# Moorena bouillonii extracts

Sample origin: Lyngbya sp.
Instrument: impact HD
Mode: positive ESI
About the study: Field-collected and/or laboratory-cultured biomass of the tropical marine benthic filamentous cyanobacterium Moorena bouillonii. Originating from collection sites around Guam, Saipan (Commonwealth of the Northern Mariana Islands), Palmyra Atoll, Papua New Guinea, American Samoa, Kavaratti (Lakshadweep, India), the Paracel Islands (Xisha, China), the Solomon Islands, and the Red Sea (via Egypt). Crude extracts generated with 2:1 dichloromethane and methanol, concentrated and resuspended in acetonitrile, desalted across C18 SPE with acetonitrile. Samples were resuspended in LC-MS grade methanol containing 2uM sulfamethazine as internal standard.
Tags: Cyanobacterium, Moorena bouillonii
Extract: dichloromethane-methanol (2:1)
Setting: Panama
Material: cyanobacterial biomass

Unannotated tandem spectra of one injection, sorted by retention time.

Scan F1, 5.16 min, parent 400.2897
- ABUNDANT (>33%): 364.3129
- LESS ABUNDANT (8-33%): 365.3173 / 400.2884
- LOW ABUNDANCE (<8%): 143.0683 / 340.3149 / 368.3034

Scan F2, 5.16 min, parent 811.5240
- ABUNDANT (>33%): 737.4460 / 738.4528 / 811.5203
- LESS ABUNDANT (8-33%): 413.2060 / 446.3192 / 453.2041 / 495.2898 / 509.2727 / 653.3928 / 793.5125
- LOW ABUNDANCE (<8%): 243.0715 / 527.2781 / 681.4171 / 739.4468

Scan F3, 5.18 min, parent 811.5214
- ABUNDANT (>33%): 737.4455 / 811.5215
- LESS ABUNDANT (8-33%): 413.2086 / 414.2114 / 446.3217 / 453.2061 / 495.2908 / 569.2938 / 584.3146 / 597.3270 / 653.3868 / 681.4179 / 738.4520 / 739.4537

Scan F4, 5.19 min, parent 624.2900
- ABUNDANT (>33%): 622.0289
- LESS ABUNDANT (8-33%): 540.0042
- LOW ABUNDANCE (<8%): 477.9857 / 558.0146

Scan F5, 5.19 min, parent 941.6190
- ABUNDANT (>33%): 446.3185
- LESS ABUNDANT (8-33%): 364.3141 / 447.3217 / 482.2976 / 483.3018 / 484.2944
- LOW ABUNDANCE (<8%): 365.3146

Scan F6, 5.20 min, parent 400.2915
- ABUNDANT (>33%): 364.3122
- LESS ABUNDANT (8-33%): 365.3147
- LOW ABUNDANCE (<8%): 366.3213

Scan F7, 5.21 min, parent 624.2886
- ABUNDANT (>33%): 622.0291
- LESS ABUNDANT (8-33%): 540.0038
- LOW ABUNDANCE (<8%): 477.9855 / 545.2537 / 558.0153

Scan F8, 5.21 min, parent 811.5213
- ABUNDANT (>33%): 495.2876 / 569.2900 / 737.4459 / 811.5219
- LESS ABUNDANT (8-33%): 243.0716 / 453.2024 / 496.2931 / 570.2908 / 584.3180 / 637.3900 / 681.4202 / 709.4166 / 738.4536
- LOW ABUNDANCE (<8%): 446.3133

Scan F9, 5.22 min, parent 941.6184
- ABUNDANT (>33%): 446.3203
- LESS ABUNDANT (8-33%): 364.3120 / 447.3242 / 482.2974 / 484.2946
- LOW ABUNDANCE (<8%): 365.3188 / 448.3287 / 483.2986

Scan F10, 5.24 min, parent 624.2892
- ABUNDANT (>33%): 622.0289
- LESS ABUNDANT (8-33%): 540.0038
- LOW ABUNDANCE (<8%): 477.9855 / 558.0150

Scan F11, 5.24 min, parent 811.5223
- ABUNDANT (>33%): 495.2912 / 737.4451 / 811.5220
- LESS ABUNDANT (8-33%): 453.2060 / 496.2942 / 569.2897 / 637.3901 / 638.3908 / 653.3796 / 709.4200 / 710.4209 / 738.4542 / 739.4643 / 753.4864

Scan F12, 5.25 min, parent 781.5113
- ABUNDANT (>33%): 567.3163 / 707.4374 / 781.5119
- LESS ABUNDANT (8-33%): 413.2100 / 414.2142 / 495.2943 / 568.3209 / 609.3600 / 637.3911 / 665.4282 / 666.4369 / 695.4407 / 708.4434 / 763.4995

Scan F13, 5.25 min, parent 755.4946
- ABUNDANT (>33%): 311.2481 / 681.4182 / 753.4786 / 755.4935
- LESS ABUNDANT (8-33%): 312.2512 / 341.2631 / 373.1047 / 469.2696 / 527.2800 / 541.2978 / 682.4263 / 738.4984 / 752.5056
- LOW ABUNDANCE (<8%): 237.2077

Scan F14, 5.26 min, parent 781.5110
- ABUNDANT (>33%): 567.3110 / 707.4365 / 781.5074
- LESS ABUNDANT (8-33%): 301.0776 / 315.0911 / 413.2092 / 495.2876 / 568.3156 / 623.3796 / 665.4294 / 666.4341 / 708.4442 / 763.4954 / 764.5079

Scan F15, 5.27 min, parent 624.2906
- ABUNDANT (>33%): 622.0284
- LESS ABUNDANT (8-33%): 540.0040
- LOW ABUNDANCE (<8%): 477.9846 / 558.0142

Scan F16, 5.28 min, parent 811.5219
- ABUNDANT (>33%): 495.2888 / 709.4180 / 710.4224 / 811.5192
- LESS ABUNDANT (8-33%): 311.2466 / 496.2938 / 569.2947 / 637.3925 / 653.3865 / 711.4319 / 753.4737 / 755.5001 / 809.4878
- LOW ABUNDANCE (<8%): 667.4067

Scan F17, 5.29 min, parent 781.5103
- ABUNDANT (>33%): 567.3118 / 707.4344 / 781.5108
- LESS ABUNDANT (8-33%): 413.2086 / 495.2880 / 496.2898 / 568.3184 / 609.3613 / 623.3758 / 666.4301 / 695.4348 / 708.4412 / 763.5028 / 764.5059

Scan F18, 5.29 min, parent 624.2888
- ABUNDANT (>33%): 622.0286
- LESS ABUNDANT (8-33%): 540.0034
- LOW ABUNDANCE (<8%): 477.9844 / 558.0142

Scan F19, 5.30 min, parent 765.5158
- ABUNDANT (>33%): 765.5138
- LESS ABUNDANT (8-33%): 495.2941 / 511.2804 / 693.4150
- LOW ABUNDANCE (<8%): 97.0003 / 309.2313 / 311.2498 / 496.2826 / 509.3079 / 512.2794 / 591.4604 / 694.4252 / 749.4842 / 763.4924

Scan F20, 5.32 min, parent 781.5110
- ABUNDANT (>33%): 707.4352 / 708.4398 / 781.5091
- LESS ABUNDANT (8-33%): 413.2069 / 495.2919 / 496.2931 / 567.3121 / 568.3161 / 709.4430 / 763.4960
- LOW ABUNDANCE (<8%): 453.2018 / 554.3014 / 609.3609 / 637.3950

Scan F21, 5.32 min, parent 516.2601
- ABUNDANT (>33%): 398.2748
- LESS ABUNDANT (8-33%): 362.2968 / 399.2794 / 400.2734 / 480.2794
- LOW ABUNDANCE (<8%): 143.0711 / 363.2998 / 401.2759 / 444.3037 / 481.2833

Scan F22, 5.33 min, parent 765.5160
- ABUNDANT (>33%): 765.5151
- LESS ABUNDANT (8-33%): 511.2839
- LOW ABUNDANCE (<8%): 311.2476 / 495.2944 / 496.3161 / 497.2866 / 509.3036 / 512.2770 / 693.4216 / 694.4207 / 763.5079

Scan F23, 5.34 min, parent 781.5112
- ABUNDANT (>33%): 567.3118 / 707.4363 / 708.4394 / 781.5103
- LESS ABUNDANT (8-33%): 301.0771 / 385.1752 / 495.2900 / 554.3037 / 568.3135 / 679.4057 / 709.4426 / 763.4985 / 764.5038
- LOW ABUNDANCE (<8%): 637.3921

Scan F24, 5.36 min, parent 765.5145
- ABUNDANT (>33%): 765.5151
- LESS ABUNDANT (8-33%): 495.2906 / 763.4928
- LOW ABUNDANCE (<8%): 109.0729 / 251.1829 / 311.2448 / 496.2852 / 511.2893 / 512.2906 / 693.4194

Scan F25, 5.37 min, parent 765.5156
- ABUNDANT (>33%): 765.5162
- LESS ABUNDANT (8-33%): 495.2927 / 763.5009
- LOW ABUNDANCE (<8%): 95.0547 / 293.1972 / 311.2452 / 312.2468 / 455.1085 / 496.2874 / 509.2839 / 511.2803 / 512.2918 / 683.4219

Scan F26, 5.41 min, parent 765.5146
- ABUNDANT (>33%): 763.4991 / 765.5148
- LESS ABUNDANT (8-33%): 495.2916 / 509.2683
- LOW ABUNDANCE (<8%): 311.2440 / 496.2925 / 511.2845

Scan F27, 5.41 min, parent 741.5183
- ABUNDANT (>33%): 251.1859 / 311.2460 / 325.2266 / 561.4480
- LESS ABUNDANT (8-33%): 109.0732 / 229.1269 / 252.1902 / 312.2482 / 465.3538 / 493.3890 / 562.4526 / 738.4865 / 739.4909
- LOW ABUNDANCE (<8%): 326.2289

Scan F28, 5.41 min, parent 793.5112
- ABUNDANT (>33%): 495.2905 / 793.5126
- LESS ABUNDANT (8-33%): 321.1915 / 496.2953
- LOW ABUNDANCE (<8%): 145.0256

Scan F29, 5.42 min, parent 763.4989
- ABUNDANT (>33%): 763.4987
- LESS ABUNDANT (8-33%): 495.2892 / 509.2661
- LOW ABUNDANCE (<8%): 135.0897 / 243.0658 / 291.1788 / 311.2451 / 312.2505 / 325.2225 / 455.0872 / 465.3589 / 496.2953 / 510.2742 / 723.2085

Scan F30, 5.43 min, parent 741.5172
- ABUNDANT (>33%): 251.1851 / 311.2471 / 325.2270 / 561.4495
- LESS ABUNDANT (8-33%): 312.2499 / 326.2292 / 562.4523 / 738.4899
- LOW ABUNDANCE (<8%): 123.0895 / 135.0918 / 167.1213 / 233.1736 / 252.1866 / 465.3505

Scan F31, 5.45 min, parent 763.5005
- ABUNDANT (>33%): 763.5000
- LESS ABUNDANT (8-33%): 495.2901 / 509.2679
- LOW ABUNDANCE (<8%): 291.1825 / 311.2489 / 312.2480 / 325.2251 / 455.0764 / 496.2922 / 510.2770 / 511.2866 / 721.2064 / 723.2108 / 724.2129

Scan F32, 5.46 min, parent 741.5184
- ABUNDANT (>33%): 251.1858 / 311.2463 / 325.2279 / 561.4497 / 562.4543
- LESS ABUNDANT (8-33%): 155.0854 / 223.1879 / 252.1873 / 312.2514 / 326.2289 / 563.4593
- LOW ABUNDANCE (<8%): 97.0348 / 149.1090 / 465.3513

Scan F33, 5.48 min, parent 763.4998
- ABUNDANT (>33%): 763.5005
- LESS ABUNDANT (8-33%): 495.2914 / 509.2709
- LOW ABUNDANCE (<8%): 291.1812 / 311.2457 / 453.0798 / 455.0823 / 496.2923 / 510.2709 / 721.2129 / 722.2250 / 723.2101 / 724.2166 / 725.2101

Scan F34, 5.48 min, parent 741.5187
- ABUNDANT (>33%): 251.1855 / 311.2465 / 325.2269 / 561.4495 / 562.4540
- LESS ABUNDANT (8-33%): 141.1044 / 155.0830 / 223.1902 / 237.2041 / 252.1891 / 312.2495 / 326.2269 / 563.4591
- LOW ABUNDANCE (<8%): 109.0734

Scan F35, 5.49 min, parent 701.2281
- ABUNDANT (>33%): 144.9477 / 146.9464 / 341.0667 / 375.0331 / 377.0331 / 391.1068 / 589.1071 / 643.1682 / 645.1650 / 699.2310 / 701.2285
- LESS ABUNDANT (8-33%): 433.1010 / 646.1664 / 647.1681

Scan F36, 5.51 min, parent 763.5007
- ABUNDANT (>33%): 763.5001
- LESS ABUNDANT (8-33%): 495.2909 / 509.2690
- LOW ABUNDANCE (<8%): 283.2128 / 291.1796 / 311.2505 / 455.0811 / 465.3543 / 496.2928 / 510.2723 / 720.2133 / 721.2126 / 723.2112 / 724.2159

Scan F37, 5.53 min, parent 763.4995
- ABUNDANT (>33%): 763.4995
- LESS ABUNDANT (8-33%): 495.2894 / 509.2705
- LOW ABUNDANCE (<8%): 291.1807 / 311.2442 / 455.0799 / 465.3553 / 496.2921 / 510.2750 / 511.2749 / 601.4482 / 721.2258 / 723.2131 / 724.2155

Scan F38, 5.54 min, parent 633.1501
- ABUNDANT (>33%): 633.1491
- LESS ABUNDANT (8-33%): 357.0582 / 545.2515
- LOW ABUNDANCE (<8%): 223.0476 / 224.0461 / 225.0443 / 286.9916 / 299.0505 / 301.0488 / 355.0644 / 356.0626 / 361.0185 / 373.0911 / 605.2737

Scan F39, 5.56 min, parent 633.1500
- ABUNDANT (>33%): 633.1497
- LESS ABUNDANT (8-33%): 223.0460 / 299.0496 / 301.0490 / 355.0621 / 357.0586 / 545.2545
- LOW ABUNDANCE (<8%): 224.0487 / 225.0387 / 284.9958 / 300.0504 / 356.0622 / 373.0907 / 605.2792

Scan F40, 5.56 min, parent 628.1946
- ABUNDANT (>33%): 223.0462 / 284.9968 / 299.0499 / 355.0601 / 356.0613
- LESS ABUNDANT (8-33%): 73.0132 / 225.0293 / 281.0377 / 285.9979 / 300.0506 / 357.0580 / 359.0191 / 371.0938 / 429.0825

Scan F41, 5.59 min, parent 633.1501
- ABUNDANT (>33%): 633.1498
- LESS ABUNDANT (8-33%): 357.0591
- LOW ABUNDANCE (<8%): 223.0476 / 224.0475 / 225.0435 / 284.9951 / 286.9946 / 299.0522 / 300.0530 / 301.0490 / 355.0612 / 356.0615 / 358.0599 / 361.0183

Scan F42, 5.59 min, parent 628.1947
- ABUNDANT (>33%): 223.0467 / 284.9976 / 299.0505 / 355.0609
- LESS ABUNDANT (8-33%): 225.0269 / 266.9852 / 281.0375 / 285.9964 / 300.0495 / 356.0623 / 357.0590 / 359.0193 / 360.0215 / 371.0929

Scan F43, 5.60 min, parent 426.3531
- ABUNDANT (>33%): 366.3287 / 394.3236
- LESS ABUNDANT (8-33%): 367.3326 / 395.3267
- LOW ABUNDANCE (<8%): 102.0621 / 144.0785 / 162.0902 / 352.3139 / 368.3360 / 426.3539

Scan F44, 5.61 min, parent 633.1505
- ABUNDANT (>33%): 633.1498
- LESS ABUNDANT (8-33%): 355.0616 / 357.0595
- LOW ABUNDANCE (<8%): 223.0455 / 225.0287 / 285.0008 / 286.9955 / 299.0492 / 300.0490 / 301.0485 / 356.0620 / 358.0598 / 361.0172 / 373.0899

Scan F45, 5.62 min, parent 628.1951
- ABUNDANT (>33%): 223.0468 / 284.9976 / 299.0501 / 355.0614 / 356.0613
- LESS ABUNDANT (8-33%): 224.0474 / 225.0275 / 266.9858 / 281.0380 / 285.9984 / 300.0517 / 357.0594 / 359.0194 / 371.0916

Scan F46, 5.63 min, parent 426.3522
- ABUNDANT (>33%): 366.3287 / 394.3238
- LESS ABUNDANT (8-33%): 367.3325 / 395.3251
- LOW ABUNDANCE (<8%): 102.0619 / 144.0762 / 162.0893 / 352.3096 / 368.3332 / 426.3499

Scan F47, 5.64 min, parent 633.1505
- ABUNDANT (>33%): 633.1499
- LESS ABUNDANT (8-33%): 357.0587
- LOW ABUNDANCE (<8%): 223.0473 / 224.0480 / 225.0293 / 268.9809 / 284.9966 / 286.9949 / 299.0490 / 301.0481 / 355.0607 / 356.0610 / 358.0590 / 361.0164

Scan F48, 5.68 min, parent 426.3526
- ABUNDANT (>33%): 366.3294 / 394.3238
- LESS ABUNDANT (8-33%): 367.3301 / 395.3302
- LOW ABUNDANCE (<8%): 102.0625 / 109.0736 / 135.0949 / 144.0772 / 162.0896 / 352.3134 / 426.3540

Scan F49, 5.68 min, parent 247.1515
- ABUNDANT (>33%): 124.0609
- LESS ABUNDANT (8-33%): 107.0306 / 125.0644 / 148.0630 / 165.0898
- LOW ABUNDANCE (<8%): 149.0661 / 166.0973 / 189.0932

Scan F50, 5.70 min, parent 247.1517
- ABUNDANT (>33%): 124.0605
- LESS ABUNDANT (8-33%): 107.0321 / 125.0634 / 148.0639 / 165.0917
- LOW ABUNDANCE (<8%): 83.0278 / 152.0955 / 189.0920

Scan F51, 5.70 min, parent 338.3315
- ABUNDANT (>33%): 256.2485
- LESS ABUNDANT (8-33%): 134.0714 / 338.3326
- LOW ABUNDANCE (<8%): 116.0796 / 257.2536

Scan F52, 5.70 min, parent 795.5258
- ABUNDANT (>33%): 509.3101 / 693.4200 / 795.5252
- LESS ABUNDANT (8-33%): 201.0175 / 301.0733 / 385.1777 / 457.1969 / 568.3168 / 581.3318 / 582.3326 / 651.4146 / 694.4250 / 721.4547 / 777.5179

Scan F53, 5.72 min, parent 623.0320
- ABUNDANT (>33%): 477.9853 / 540.0041 / 623.0314
- LESS ABUNDANT (8-33%): 331.9454 / 351.9506 / 393.9634 / 413.9704 / 415.9652 / 455.9833 / 475.9901 / 541.0059 / 558.0153
- LOW ABUNDANCE (<8%): 289.9313 / 457.9777

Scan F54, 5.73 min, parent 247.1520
- ABUNDANT (>33%): 124.0608
- LESS ABUNDANT (8-33%): 148.0641 / 165.0896
- LOW ABUNDANCE (<8%): 83.0278 / 107.0304 / 125.0632

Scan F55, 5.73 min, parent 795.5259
- ABUNDANT (>33%): 693.4207 / 795.5231
- LESS ABUNDANT (8-33%): 301.0804 / 373.1007 / 385.1733 / 389.2550 / 509.3073 / 581.3201 / 694.4252 / 695.4238 / 721.4441 / 777.5053 / 778.5265 / 793.5151

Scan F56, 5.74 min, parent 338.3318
- ABUNDANT (>33%): 134.0712 / 256.2497 / 338.3292
- LESS ABUNDANT (8-33%): 83.0536 / 88.0443 / 125.0668 / 257.2508 / 266.1796

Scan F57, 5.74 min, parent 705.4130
- ABUNDANT (>33%): 427.1048
- LESS ABUNDANT (8-33%): 409.0927 / 428.1075 / 705.4123
- LOW ABUNDANCE (<8%): 377.0680 / 391.1088 / 429.1138

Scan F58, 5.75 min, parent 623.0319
- ABUNDANT (>33%): 477.9851 / 540.0035 / 623.0313
- LESS ABUNDANT (8-33%): 331.9433 / 351.9497 / 393.9626 / 413.9697 / 415.9670 / 455.9829 / 475.9896 / 541.0049 / 558.0145
- LOW ABUNDANCE (<8%): 289.9311 / 457.9783

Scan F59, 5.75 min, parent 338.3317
- ABUNDANT (>33%): 134.0720 / 256.2489
- LESS ABUNDANT (8-33%): 83.0537 / 97.0710 / 100.0446 / 107.0587 / 109.0723 / 111.0521 / 135.0909 / 139.0884 / 266.1769 / 267.1843 / 303.2942 / 338.3319

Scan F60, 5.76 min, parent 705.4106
- ABUNDANT (>33%): 427.1046
- LESS ABUNDANT (8-33%): 409.0939 / 428.1085 / 705.4104
- LOW ABUNDANCE (<8%): 391.1071 / 392.1079 / 429.1098

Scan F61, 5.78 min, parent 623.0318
- ABUNDANT (>33%): 477.9848 / 540.0035 / 623.0317
- LESS ABUNDANT (8-33%): 331.9439 / 351.9516 / 393.9628 / 413.9701 / 415.9666 / 455.9827 / 475.9885 / 541.0068 / 558.0142
- LOW ABUNDANCE (<8%): 289.9309 / 457.9797

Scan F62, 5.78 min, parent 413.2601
- ABUNDANT (>33%): 301.1288 / 413.2593
- LESS ABUNDANT (8-33%): 170.9839 / 188.9958 / 302.1342 / 411.3392
- LOW ABUNDANCE (<8%): 133.0762 / 187.1284

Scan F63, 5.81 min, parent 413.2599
- ABUNDANT (>33%): 301.1287 / 413.2604
- LESS ABUNDANT (8-33%): 188.9956 / 302.1313 / 411.3388
- LOW ABUNDANCE (<8%): 119.0588 / 170.9846 / 190.0003 / 303.1365

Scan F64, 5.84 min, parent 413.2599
- ABUNDANT (>33%): 301.1285 / 413.2590
- LESS ABUNDANT (8-33%): 188.9965 / 302.1309
- LOW ABUNDANCE (<8%): 170.9851 / 171.9855 / 189.9975 / 411.3341

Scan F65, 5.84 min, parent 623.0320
- ABUNDANT (>33%): 477.9853 / 540.0038 / 623.0321
- LESS ABUNDANT (8-33%): 331.9442 / 393.9634 / 413.9701 / 415.9670 / 455.9832 / 475.9900 / 541.0049 / 558.0150
- LOW ABUNDANCE (<8%): 289.9302 / 351.9505 / 457.9786

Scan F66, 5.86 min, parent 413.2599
- ABUNDANT (>33%): 188.9962 / 301.1284 / 413.2590
- LESS ABUNDANT (8-33%): 170.9850
- LOW ABUNDANCE (<8%): 80.9165 / 189.9989 / 302.1368

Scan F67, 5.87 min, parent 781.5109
- ABUNDANT (>33%): 393.2903 / 781.5119
- LESS ABUNDANT (8-33%): 394.2926 / 413.2601 / 414.2631 / 495.2898 / 527.2784 / 778.5190 / 779.5300
- LOW ABUNDANCE (<8%): 391.2791 / 496.2979 / 681.4271 / 709.4518 / 777.5096

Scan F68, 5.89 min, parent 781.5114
- ABUNDANT (>33%): 781.5113
- LESS ABUNDANT (8-33%): 393.2901 / 413.2591 / 495.2896 / 778.5200 / 779.5284
- LOW ABUNDANCE (<8%): 391.2747 / 394.2938 / 414.2636 / 496.2915 / 509.3067 / 527.2789 / 681.4225 / 709.4509

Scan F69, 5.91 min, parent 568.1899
- ABUNDANT (>33%): 223.0468 / 225.0258 / 237.0634 / 299.0495 / 355.0609
- LESS ABUNDANT (8-33%): 149.0216 / 238.0640 / 281.0378 / 284.9975 / 300.0494 / 301.0468 / 356.0599 / 357.0597 / 359.0194

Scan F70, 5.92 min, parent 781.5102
- ABUNDANT (>33%): 781.5112
- LESS ABUNDANT (8-33%): 495.2892 / 778.5204 / 779.5295
- LOW ABUNDANCE (<8%): 309.1927 / 373.1060 / 385.1747 / 413.2564 / 509.3070 / 527.2777 / 528.2822 / 681.4235 / 697.4180 / 777.5113

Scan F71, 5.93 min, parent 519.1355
- ABUNDANT (>33%): 299.0495
- LESS ABUNDANT (8-33%): 147.0409 / 149.0212 / 167.0336 / 223.0477 / 225.0258 / 239.0798 / 281.0369 / 282.0393 / 300.0502 / 344.9676 / 345.9704
- LOW ABUNDANCE (<8%): 283.0291 / 517.3732

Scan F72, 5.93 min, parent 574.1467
- ABUNDANT (>33%): 574.1483
- LESS ABUNDANT (8-33%): 239.0613 / 300.0510 / 301.0488 / 358.0595
- LOW ABUNDANCE (<8%): 224.0434 / 237.0643 / 238.0657 / 240.0655 / 284.0374 / 299.0495 / 302.0437 / 356.0579 / 357.0631

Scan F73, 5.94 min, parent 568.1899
- ABUNDANT (>33%): 223.0468 / 237.0633 / 284.9975 / 299.0499 / 355.0609
- LESS ABUNDANT (8-33%): 225.0262 / 238.0639 / 266.9865 / 281.0376 / 300.0499 / 301.0469 / 356.0616 / 357.0578 / 371.0934

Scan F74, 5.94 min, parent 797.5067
- ABUNDANT (>33%): 413.2060 / 495.2898 / 567.3123 / 695.4350 / 696.4376 / 711.4297
- LESS ABUNDANT (8-33%): 457.2007 / 487.3684 / 568.3157 / 609.3602 / 623.3727 / 666.4271 / 712.4339 / 795.5219

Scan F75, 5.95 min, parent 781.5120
- ABUNDANT (>33%): 779.5284 / 781.5139
- LESS ABUNDANT (8-33%): 495.2892 / 778.5214
- LOW ABUNDANCE (<8%): 325.2644 / 473.1123 / 496.2945 / 509.3014 / 510.3042 / 527.2807 / 581.3259 / 681.4222 / 682.4244 / 777.5119

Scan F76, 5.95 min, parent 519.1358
- ABUNDANT (>33%): 167.0333 / 299.0496 / 300.0500
- LESS ABUNDANT (8-33%): 73.0136 / 147.0401 / 149.0213 / 225.0270 / 239.0770 / 281.0386 / 282.0388 / 283.0189 / 301.0492 / 344.9681 / 359.0149

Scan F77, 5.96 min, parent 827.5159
- ABUNDANT (>33%): 495.2909 / 569.2920
- LESS ABUNDANT (8-33%): 413.2110 / 496.2911 / 570.2981 / 584.3137 / 637.3926 / 638.3920 / 653.3841 / 667.4015 / 697.4116 / 698.4203 / 713.4047 / 725.4456

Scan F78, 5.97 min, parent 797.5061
- ABUNDANT (>33%): 413.2081 / 487.3736 / 495.2909 / 567.3140 / 695.4334 / 696.4423 / 711.4293
- LESS ABUNDANT (8-33%): 301.0775 / 373.1007 / 457.2007 / 568.3126 / 666.4312 / 667.4096 / 751.5002

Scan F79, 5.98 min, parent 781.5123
- ABUNDANT (>33%): 779.5333 / 781.5128
- LESS ABUNDANT (8-33%): 495.2893 / 778.5159
- LOW ABUNDANCE (<8%): 96.9995 / 373.1058 / 429.1267 / 473.1108 / 496.2917 / 509.3067 / 525.3055 / 526.3038 / 681.4156 / 777.5197

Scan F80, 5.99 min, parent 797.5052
- ABUNDANT (>33%): 385.1777 / 413.2089 / 487.3733 / 495.2889 / 554.3036 / 567.3112 / 568.3176 / 667.4056 / 695.4339 / 711.4306
- LESS ABUNDANT (8-33%): 301.0778 / 623.3779 / 683.3949 / 696.4382

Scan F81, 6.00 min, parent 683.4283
- ABUNDANT (>33%): 309.0765 / 355.0845 / 405.1219
- LESS ABUNDANT (8-33%): 311.0891 / 327.0890 / 337.0723 / 356.0858 / 373.0945 / 387.1119 / 403.1053 / 406.1241
- LOW ABUNDANCE (<8%): 310.0812 / 328.0858 / 345.0987

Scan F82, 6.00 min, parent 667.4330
- ABUNDANT (>33%): 329.1034 / 357.0991 / 389.1267
- LESS ABUNDANT (8-33%): 283.0951 / 311.0902 / 330.1082 / 339.0890 / 358.1016 / 390.1294
- LOW ABUNDANCE (<8%): 297.0758 / 311.2816 / 313.1084 / 359.1092 / 371.1147

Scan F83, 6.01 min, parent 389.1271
- ABUNDANT (>33%): 148.9993
- LESS ABUNDANT (8-33%): 150.0027 / 241.0798 / 245.1169 / 255.0988 / 269.0808 / 283.0936 / 311.0917 / 329.1044 / 339.0889
- LOW ABUNDANCE (<8%): 225.0237 / 227.0664 / 257.0733 / 357.1055

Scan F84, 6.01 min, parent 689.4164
- ABUNDANT (>33%): 379.0824 / 411.1089 / 412.1129
- LESS ABUNDANT (8-33%): 380.0865
- LOW ABUNDANCE (<8%): 335.0970 / 356.0875 / 357.0905 / 410.0995 / 413.1143 / 687.4609 / 689.4160

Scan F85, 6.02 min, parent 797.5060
- ABUNDANT (>33%): 413.2080 / 495.2891 / 567.3140 / 667.4147 / 695.4335 / 696.4390 / 711.4329
- LESS ABUNDANT (8-33%): 301.0759 / 457.1999 / 487.3705 / 554.3058 / 623.3747 / 712.4327 / 751.4955

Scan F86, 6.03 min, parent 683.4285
- ABUNDANT (>33%): 309.0759 / 355.0828 / 405.1214
- LESS ABUNDANT (8-33%): 311.0908 / 327.0890 / 337.0718 / 345.0971 / 356.0871 / 387.1099 / 406.1267
- LOW ABUNDANCE (<8%): 281.0766 / 299.0921 / 310.0768 / 328.0917

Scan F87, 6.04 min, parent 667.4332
- ABUNDANT (>33%): 329.1040 / 357.0995 / 389.1276
- LESS ABUNDANT (8-33%): 283.0950 / 311.0873 / 313.1052 / 330.1056 / 358.1001 / 390.1285 / 622.0297
- LOW ABUNDANCE (<8%): 283.2486 / 311.2844 / 331.1133 / 339.0920

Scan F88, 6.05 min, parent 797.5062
- ABUNDANT (>33%): 413.2077 / 457.1997 / 495.2891 / 496.2929 / 567.3131 / 667.4078 / 668.4070 / 695.4387 / 711.4306
- LESS ABUNDANT (8-33%): 301.0782 / 385.1755 / 683.3992 / 696.4386 / 712.4373

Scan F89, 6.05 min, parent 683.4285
- ABUNDANT (>33%): 309.0754 / 355.0830 / 405.1216
- LESS ABUNDANT (8-33%): 311.0929 / 327.0874 / 337.0724 / 356.0876 / 387.1089 / 406.1252
- LOW ABUNDANCE (<8%): 281.0804 / 310.0760 / 328.0885 / 345.1021 / 403.1040

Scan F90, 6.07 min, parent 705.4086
- ABUNDANT (>33%): 427.1044
- LESS ABUNDANT (8-33%): 428.1131 / 481.2781
- LOW ABUNDANCE (<8%): 283.2144 / 409.0887 / 703.4459

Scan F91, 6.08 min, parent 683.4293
- ABUNDANT (>33%): 309.0776 / 355.0830 / 405.1228
- LESS ABUNDANT (8-33%): 310.0815 / 311.0909 / 327.0869 / 328.0881 / 337.0686 / 345.0938 / 356.0867 / 387.1121 / 403.1059 / 406.1237
- LOW ABUNDANCE (<8%): 299.0906
